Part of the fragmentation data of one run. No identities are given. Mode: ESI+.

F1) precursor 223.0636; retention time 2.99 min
66.0269 = 18; 75.0036 = 17; 170.0741 = 19; 207.0339 = 21; 209.0134 = 100

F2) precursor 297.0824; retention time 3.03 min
91.0580 = 12; 217.0723 = 6; 265.0213 = 7; 267.0003 = 49; 283.0308 = 100

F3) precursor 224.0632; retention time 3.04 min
71.3622 = 11; 72.4506 = 10; 80.5619 = 12; 113.1564 = 11; 138.1891 = 11; 138.2400 = 13; 173.5237 = 100; 209.0123 = 17

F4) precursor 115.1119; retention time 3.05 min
63.0647 = 4; 76.9535 = 5; 81.0008 = 14; 90.8596 = 4; 90.9486 = 23; 91.0576 = 100; 92.0578 = 7; 92.0615 = 5; 93.0376 = 5; 95.0165 = 19;
96.9957 = 15; 108.9588 = 8

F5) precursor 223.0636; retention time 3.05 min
127.8730 = 15; 149.9974 = 16; 150.9897 = 15; 168.1496 = 14; 206.0001 = 15; 209.0132 = 100

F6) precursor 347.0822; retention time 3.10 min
59.9383 = 2; 66.8822 = 2; 101.0088 = 2; 117.0407 = 3; 119.0199 = 13; 126.0490 = 3; 141.0409 = 10; 157.0722 = 9; 159.0504 = 100; 160.0518 = 4;
177.0609 = 18; 183.0512 = 4; 185.0309 = 10; 193.1433 = 2; 201.0611 = 18; 203.0419 = 10; 339.1510 = 2

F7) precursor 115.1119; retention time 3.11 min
81.0009 = 8; 90.9483 = 17; 91.0576 = 100; 92.0577 = 7; 95.0164 = 6; 96.9958 = 13; 108.9588 = 6

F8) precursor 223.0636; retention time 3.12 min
59.0585 = 16; 105.0895 = 21; 111.9284 = 21; 120.0840 = 21; 209.0134 = 100; 212.9957 = 19

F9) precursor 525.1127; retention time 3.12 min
58.0098 = 5; 98.9051 = 6; 98.9763 = 59; 115.0074 = 15; 116.9869 = 38; 133.0179 = 7; 134.9971 = 8; 157.0176 = 54; 158.9977 = 12; 173.0487 = 43;
175.0280 = 70; 177.0088 = 9; 199.0288 = 13; 201.0072 = 100; 219.0178 = 57; 509.4446 = 5

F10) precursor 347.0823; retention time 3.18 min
63.9077 = 4; 119.0198 = 11; 141.0405 = 9; 157.0718 = 9; 159.0504 = 100; 175.0824 = 6; 177.0624 = 20; 185.0305 = 6; 201.0621 = 28; 203.0412 = 6;
330.1722 = 4

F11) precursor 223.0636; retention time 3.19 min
57.9557 = 15; 75.8789 = 19; 165.1193 = 17; 177.8611 = 18; 209.0133 = 100

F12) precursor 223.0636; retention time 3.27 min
60.9750 = 24; 147.9451 = 27; 191.1826 = 27; 209.0135 = 100

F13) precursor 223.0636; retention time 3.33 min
54.0817 = 19; 80.9458 = 22; 91.0581 = 25; 149.0240 = 24; 182.8927 = 19; 188.1362 = 19; 209.0136 = 100

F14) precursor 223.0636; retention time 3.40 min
60.9035 = 27; 85.8695 = 25; 137.9257 = 29; 154.9425 = 33; 209.0126 = 100

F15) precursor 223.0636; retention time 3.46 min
75.9471 = 57; 91.0578 = 77; 129.1554 = 57; 164.0540 = 60; 205.2128 = 66; 209.0131 = 100

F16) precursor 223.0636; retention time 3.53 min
53.2896 = 17; 53.5405 = 15; 90.6620 = 21; 101.4632 = 18; 109.1746 = 16; 113.5284 = 20; 114.8180 = 17; 173.5189 = 42; 173.5273 = 33; 209.0137 = 100

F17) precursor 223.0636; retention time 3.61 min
59.0358 = 21; 94.1036 = 21; 199.9956 = 27; 209.0134 = 100

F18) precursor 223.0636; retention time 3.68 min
91.8764 = 27; 116.0289 = 25; 181.9359 = 36; 209.0127 = 100

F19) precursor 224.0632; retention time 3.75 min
53.4255 = 12; 57.5109 = 11; 66.5326 = 11; 70.1063 = 12; 77.4126 = 12; 88.5032 = 14; 136.2452 = 12; 148.3305 = 12; 173.5232 = 100; 209.0127 = 16

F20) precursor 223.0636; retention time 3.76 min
51.9979 = 26; 68.9486 = 24; 207.8937 = 28; 209.0134 = 100

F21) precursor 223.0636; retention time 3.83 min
56.9623 = 42; 112.0055 = 44; 129.1042 = 42; 179.0920 = 42; 205.1470 = 46; 209.0127 = 100

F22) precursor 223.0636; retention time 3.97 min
57.0637 = 53; 87.0771 = 54; 123.0016 = 55; 209.0128 = 100; 210.0713 = 53

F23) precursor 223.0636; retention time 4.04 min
51.9512 = 82; 69.0948 = 87; 104.0922 = 78; 209.0131 = 100; 211.7702 = 93

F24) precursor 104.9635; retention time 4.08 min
60.9274 = 3; 79.0215 = 3; 81.0010 = 14; 90.9483 = 9; 91.0582 = 100; 93.0375 = 12; 95.0162 = 22; 95.0500 = 11; 96.9960 = 19

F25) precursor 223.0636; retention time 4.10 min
52.9570 = 76; 53.9367 = 88; 208.9287 = 96; 209.0131 = 100

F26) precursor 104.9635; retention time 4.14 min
54.0492 = 2; 58.0038 = 3; 69.0197 = 3; 74.9332 = 2; 81.0010 = 14; 90.9483 = 4; 91.0576 = 100; 93.0375 = 10; 95.0163 = 18; 95.0500 = 11;
96.9960 = 17; 99.0115 = 4; 103.0550 = 4

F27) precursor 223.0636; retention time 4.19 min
64.6019 = 14; 69.3999 = 15; 74.6728 = 13; 85.7067 = 16; 100.0791 = 14; 132.7175 = 14; 138.0199 = 13; 149.3555 = 15; 152.7697 = 12; 163.4332 = 13;
173.5232 = 100; 209.0134 = 18

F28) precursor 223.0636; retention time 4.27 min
56.8502 = 18; 58.1045 = 21; 61.7836 = 18; 62.5584 = 20; 69.8766 = 16; 77.2766 = 18; 77.2795 = 22; 95.3206 = 21; 112.6663 = 19; 131.5385 = 20;
138.6302 = 21; 173.5188 = 100; 173.5278 = 55; 190.4862 = 19; 209.0132 = 33; 213.9264 = 20

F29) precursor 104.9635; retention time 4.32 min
60.9938 = 3; 81.0009 = 5; 91.0581 = 100; 92.0984 = 3; 92.8847 = 3; 95.0165 = 12; 95.0498 = 14; 96.9958 = 4

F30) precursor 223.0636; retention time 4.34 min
74.9584 = 69; 148.8841 = 79; 149.0239 = 86; 166.9331 = 71; 198.1796 = 67; 209.0131 = 100

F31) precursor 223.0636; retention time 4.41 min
63.9346 = 63; 66.0009 = 60; 101.9221 = 64; 149.0241 = 100; 209.0125 = 96; 213.8687 = 71

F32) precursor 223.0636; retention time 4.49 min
97.0659 = 79; 120.0585 = 93; 140.0728 = 87; 144.1236 = 89; 164.0887 = 90; 179.2294 = 96; 201.9374 = 94; 206.2224 = 100

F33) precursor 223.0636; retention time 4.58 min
119.0509 = 76; 122.1064 = 95; 145.0249 = 89; 194.8455 = 86; 202.8681 = 93; 209.0130 = 100

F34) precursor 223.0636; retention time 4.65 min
84.0645 = 81; 127.0211 = 69; 127.8720 = 77; 134.0536 = 74; 152.0539 = 79; 200.8183 = 82; 204.1459 = 85; 209.0136 = 100

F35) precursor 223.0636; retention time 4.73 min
95.0653 = 88; 190.2203 = 88; 209.0130 = 100; 209.2452 = 83

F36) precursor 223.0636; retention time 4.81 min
59.9944 = 57; 76.9443 = 69; 82.9990 = 67; 84.9604 = 61; 96.9722 = 63; 122.8296 = 50; 127.8458 = 53; 209.0128 = 100; 219.2445 = 58

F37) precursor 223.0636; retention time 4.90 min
52.9621 = 67; 83.0745 = 78; 103.9238 = 59; 170.8321 = 62; 179.0549 = 65; 199.7608 = 67; 209.0126 = 100; 219.1176 = 64

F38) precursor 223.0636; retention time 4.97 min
53.9959 = 90; 96.8995 = 97; 111.8441 = 100; 115.9839 = 96

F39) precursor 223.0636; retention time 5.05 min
51.2102 = 8; 53.2082 = 8; 59.4282 = 8; 63.6228 = 10; 94.6296 = 9; 101.5360 = 8; 155.0664 = 9; 173.5169 = 34; 173.5260 = 100; 209.0126 = 14;
214.5602 = 8

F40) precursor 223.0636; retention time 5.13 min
93.8688 = 91; 148.1366 = 88; 201.2449 = 100; 207.2019 = 90; 216.9901 = 94

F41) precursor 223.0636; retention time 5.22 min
54.0051 = 59; 61.0100 = 55; 96.8722 = 57; 209.0132 = 100; 213.1503 = 67

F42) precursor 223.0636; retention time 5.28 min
99.9723 = 95; 161.9838 = 77; 196.1686 = 79; 203.9068 = 100

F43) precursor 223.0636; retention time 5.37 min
61.1584 = 8; 62.1924 = 9; 69.0926 = 10; 70.6814 = 9; 79.4823 = 8; 81.2713 = 9; 91.8564 = 9; 110.4133 = 10; 141.5546 = 9; 149.0238 = 10;
173.5246 = 100; 197.1708 = 8; 199.6414 = 9

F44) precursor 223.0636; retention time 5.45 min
84.9014 = 86; 91.0621 = 86; 92.0041 = 86; 97.9789 = 86; 123.1210 = 89; 137.8753 = 100

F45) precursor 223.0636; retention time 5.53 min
76.0649 = 87; 148.0152 = 94; 159.1372 = 78; 161.8843 = 80; 209.0133 = 100; 209.7736 = 84

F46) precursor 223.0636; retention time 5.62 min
51.1249 = 10; 51.1661 = 11; 53.7166 = 9; 55.5432 = 9; 55.7815 = 10; 58.2847 = 10; 60.1415 = 10; 77.5427 = 9; 78.0583 = 9; 84.9603 = 9;
85.7919 = 10; 99.0490 = 10; 105.6759 = 10; 173.5251 = 100; 180.4769 = 10

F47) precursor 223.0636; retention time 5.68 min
55.1123 = 15; 73.0531 = 14; 87.0940 = 16; 89.2210 = 15; 91.0767 = 16; 132.6086 = 17; 153.7789 = 17; 166.7751 = 18; 173.5231 = 100

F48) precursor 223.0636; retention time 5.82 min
51.8895 = 14; 62.7653 = 13; 63.4029 = 13; 65.6393 = 14; 77.3572 = 12; 86.4106 = 13; 90.3643 = 14; 90.6006 = 13; 106.1211 = 14; 158.2552 = 13;
169.6961 = 14; 173.5194 = 100; 173.5286 = 29; 193.5049 = 12; 207.8389 = 14

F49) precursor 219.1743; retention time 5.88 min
59.6905 = 5; 64.2353 = 5; 64.3726 = 5; 72.5859 = 7; 76.0400 = 6; 93.2909 = 6; 107.5823 = 6; 128.7356 = 7; 173.5212 = 100; 173.5303 = 13;
203.1448 = 12; 219.1756 = 9

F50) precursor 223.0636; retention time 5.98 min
59.0137 = 80; 75.9070 = 98; 95.1246 = 75; 102.9829 = 75; 117.0313 = 81; 184.0160 = 83; 209.0124 = 100

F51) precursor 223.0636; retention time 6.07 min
60.5910 = 13; 66.3472 = 12; 84.9605 = 19; 87.2448 = 11; 111.3348 = 11; 136.6783 = 12; 173.5167 = 32; 173.5260 = 100; 209.0130 = 12

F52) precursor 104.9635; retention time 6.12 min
56.0186 = 3; 60.9747 = 3; 79.0217 = 5; 81.0010 = 15; 91.0582 = 100; 93.0373 = 13; 95.0168 = 20; 95.0499 = 12; 96.9961 = 25

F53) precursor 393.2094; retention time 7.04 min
105.9093 = 3; 179.0997 = 3; 324.9638 = 4; 393.2097 = 100

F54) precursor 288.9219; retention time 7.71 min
53.9495 = 26; 90.9773 = 100; 167.0949 = 29; 175.0433 = 26; 281.2279 = 33

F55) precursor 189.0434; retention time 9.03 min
62.9742 = 6; 82.0802 = 5; 84.9605 = 100; 97.9819 = 6; 102.9711 = 9; 153.9513 = 5; 174.9448 = 5

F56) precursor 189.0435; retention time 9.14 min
84.9600 = 100; 92.9502 = 11; 97.0849 = 6; 102.9707 = 6; 137.1407 = 5; 184.0287 = 6

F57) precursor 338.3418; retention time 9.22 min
52.9388 = 3; 67.0399 = 3; 95.0864 = 4; 96.0898 = 3; 104.1059 = 3; 279.0905 = 100; 286.1032 = 3; 297.1020 = 37; 303.8931 = 4

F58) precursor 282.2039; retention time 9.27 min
54.0087 = 2; 60.9190 = 2; 91.8683 = 2; 101.9285 = 2; 134.0976 = 11; 156.9101 = 2; 184.0539 = 2; 211.1367 = 2; 250.1779 = 100; 253.0607 = 3;
278.0693 = 2

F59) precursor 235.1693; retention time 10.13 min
50.0580 = 6; 52.0045 = 5; 68.8887 = 5; 84.9605 = 36; 102.9710 = 15; 115.0075 = 10; 120.9818 = 8; 123.0449 = 12; 133.0185 = 33; 179.1067 = 100;
180.1114 = 7; 189.1805 = 6; 235.1716 = 60

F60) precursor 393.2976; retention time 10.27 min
84.0191 = 25; 90.9776 = 35; 149.0240 = 42; 150.0276 = 32; 171.9912 = 26; 181.8167 = 28; 198.9318 = 26; 232.9302 = 100; 342.2386 = 28; 393.2994 = 34

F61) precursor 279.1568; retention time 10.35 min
59.0416 = 2; 80.9486 = 12; 84.9604 = 31; 121.0290 = 2; 149.0235 = 100; 158.9280 = 19; 159.9223 = 2; 173.0527 = 2; 176.9398 = 15; 186.9242 = 5;
194.9500 = 4; 201.0481 = 11; 204.9344 = 9; 214.9190 = 3; 219.0571 = 70; 232.9294 = 5; 239.1594 = 2; 250.9402 = 3; 261.9906 = 3

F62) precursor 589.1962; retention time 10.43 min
90.9774 = 14; 129.0287 = 3; 220.9359 = 3; 356.9494 = 3; 428.3447 = 3; 442.2399 = 3; 589.1967 = 100

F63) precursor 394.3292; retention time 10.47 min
134.0977 = 76; 134.8860 = 82; 353.0630 = 96; 365.7776 = 100

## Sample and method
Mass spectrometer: Thermo Fusion
Material: metabolite standards
Run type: standard
Project: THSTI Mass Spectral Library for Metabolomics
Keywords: metabolomics, standards
